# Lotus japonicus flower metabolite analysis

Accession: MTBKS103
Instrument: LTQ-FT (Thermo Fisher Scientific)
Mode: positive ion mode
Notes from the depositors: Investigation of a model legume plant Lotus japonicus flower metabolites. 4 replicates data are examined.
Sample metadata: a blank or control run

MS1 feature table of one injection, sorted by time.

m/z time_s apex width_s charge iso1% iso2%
373.264 2849 4.8e3 5 - - -
250.210 2854 1.6e4 3 - - -
416.286 2854 6.0e3 22 - - -
329.236 2857 8.6e3 22 - - -
266.228 2858 4.2e3 6 - - -
296.271 2859 1.3e4 3 - - -
240.180 2864 9.2e4 5 - - -
324.207 2869 8.0e3 2 - - -
266.228 2872 4.7e3 16 - - -
610.185 2874 4.3e3 10 - - -
239.149 2875 2.6e4 4 - - -
306.263 2876 5.0e3 5 - - -
207.160 2886 5.3e4 3 - - -
280.248 2886 7.9e3 121 - - -
207.158 2890 5.7e4 3 - - -
266.228 2890 4.1e3 33 - - -
224.187 2891 1.2e5 3 - - -
239.150 2892 1.5e4 4 - - -
285.211 2899 2.3e4 3 - - -
345.231 2907 6.6e3 3 - - -
295.262 2910 4.1e3 15 - - -
256.175 2911 4.4e4 3 - - -
241.185 2911 1.3e4 4 - - -
250.209 2912 1.9e4 3 - - -
207.159 2923 5.4e4 3 - - -
388.255 2924 1.6e4 3 - - -
240.179 2925 7.8e4 3 - - -
249.206 2925 4.6e4 348 - - -
416.285 2928 7.4e3 33 - - -
256.175 2931 3.5e4 3 - - -
239.149 2943 1.4e4 3 - - -
238.202 2943 1.1e4 4 - - -
296.271 2944 9.1e3 2 - - -
271.188 2945 4.3e4 3 - - -
294.259 2955 2.2e4 137 - - -
239.147 2956 1.8e4 3 - - -
240.181 2959 8.7e4 5 - - -
329.235 2959 1.2e4 3 - - -
239.147 2962 2.1e4 4 - - -
240.179 2968 7.5e4 3 - - -
610.185 2973 5.3e3 106 - - -
240.182 2973 9.2e4 3 - - -
207.158 2975 6.0e4 3 - - -
239.148 2977 1.9e4 3 - - -
266.228 2981 5.3e3 85 - - -
300.201 2982 4.3e4 3 - - -
256.176 2984 4.0e4 3 - - -
271.188 2984 3.7e4 3 - - -
224.186 2985 1.2e5 3 - - -
296.270 2986 8.6e3 3 - - -
250.209 2990 5.9e3 38 - - -
284.207 2996 1.1e5 161 - - -
227.983 3005 6.9e3 6 - - -
